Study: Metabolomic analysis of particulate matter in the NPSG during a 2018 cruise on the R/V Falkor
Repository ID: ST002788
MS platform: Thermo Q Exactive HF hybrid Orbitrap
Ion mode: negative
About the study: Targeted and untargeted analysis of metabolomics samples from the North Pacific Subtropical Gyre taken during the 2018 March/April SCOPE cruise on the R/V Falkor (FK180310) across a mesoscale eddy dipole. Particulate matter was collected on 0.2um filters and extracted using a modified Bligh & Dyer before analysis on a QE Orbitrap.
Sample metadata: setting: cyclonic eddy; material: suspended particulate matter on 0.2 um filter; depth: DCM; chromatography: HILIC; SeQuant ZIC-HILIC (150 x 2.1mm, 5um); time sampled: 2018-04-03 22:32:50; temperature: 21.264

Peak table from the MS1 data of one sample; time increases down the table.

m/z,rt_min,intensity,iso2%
185.118,1.82,1.7e5,-
60.979,1.82,1.5e5,-
140.965,1.82,1.1e5,-
65.013,1.83,3.0e5,-
131.035,1.83,2.5e5,-
118.040,1.83,1.9e5,-
186.078,1.83,1.4e5,-
166.050,1.83,1.0e5,-
129.091,1.85,4.9e5,-
405.213,1.85,1.6e5,-
243.160,1.85,1.1e5,-
376.272,1.86,1.2e5,-
255.087,1.86,9.8e4,-
287.187,1.86,8.7e4,-
114.935,1.88,5.5e5,-
117.928,1.88,1.1e5,-
313.130,1.88,9.4e4,-
245.139,1.90,2.0e5,-
227.092,1.90,1.9e5,-
285.135,1.90,1.4e5,-
357.192,1.90,9.0e4,-
227.129,1.91,2.8e5,-
187.133,1.91,1.1e5,-
392.267,1.91,1.1e5,-
219.175,1.93,4.1e5,-
99.044,1.93,3.3e5,-
383.096,1.93,3.2e5,-
207.012,1.93,3.1e5,-
228.160,1.93,2.5e5,-
145.086,1.93,1.7e5,-
167.071,1.93,1.5e5,-
89.023,1.94,1.2e5,-
60.960,1.94,1.1e5,-
114.935,1.96,4.3e5,-
176.843,1.96,2.6e5,-
158.911,1.96,2.4e5,-
160.911,1.96,2.2e5,-
391.198,1.97,2.7e5,-
154.086,1.97,1.2e5,-
171.102,1.99,3.7e5,-
239.140,1.99,1.1e5,-
185.081,2.00,4.5e5,-
199.097,2.00,1.9e5,-
301.166,2.00,1.6e5,-
101.034,2.00,1.6e5,-
293.125,2.00,1.5e5,-
449.240,2.00,1.2e5,-
213.073,2.00,1.0e5,-
87.008,2.02,6.7e5,-
243.124,2.02,5.0e5,-
97.065,2.02,3.3e5,-
271.119,2.02,2.7e5,-
315.145,2.02,2.2e5,-
257.140,2.02,2.2e5,-
124.998,2.02,1.8e5,-
391.261,2.02,1.5e5,-
123.044,2.02,1.4e5,-
141.091,2.02,1.2e5,-
217.108,2.03,4.9e5,-
219.124,2.03,4.8e5,-
546.258,2.03,4.4e5,-
187.097,2.03,3.8e5,-
157.086,2.03,3.3e5,-
74.992,2.03,3.3e5,-
303.145,2.03,2.4e5,-
393.274,2.03,2.2e5,-
169.086,2.03,2.1e5,-
183.102,2.03,1.7e5,-
283.119,2.03,1.3e5,-
249.134,2.03,1.3e5,-
129.055,2.05,4.9e5,-
291.145,2.05,4.5e5,-
335.172,2.05,4.2e5,-
275.114,2.05,3.8e5,-
247.119,2.05,2.6e5,-
173.118,2.05,2.6e5,-
275.150,2.05,2.6e5,-
287.114,2.05,2.1e5,-
163.076,2.05,2.1e5,-
136.076,2.05,2.1e5,-
243.087,2.05,1.9e5,-
261.135,2.05,1.7e5,-
363.166,2.05,1.7e5,-
180.033,2.05,1.6e5,-
199.061,2.05,1.3e5,-
421.208,2.05,1.1e5,-
205.160,2.05,1.0e5,-
245.103,2.07,6.5e5,-
143.070,2.07,4.2e5,-
65.013,2.07,4.2e5,-
237.124,2.07,4.0e5,-
127.039,2.07,3.4e5,-
157.050,2.07,2.5e5,-
263.114,2.07,2.5e5,-
217.072,2.07,2.4e5,-
235.082,2.07,2.3e5,-
131.070,2.07,2.1e5,-
99.019,2.07,2.0e5,-
231.124,2.07,1.8e5,-
293.161,2.07,1.8e5,-
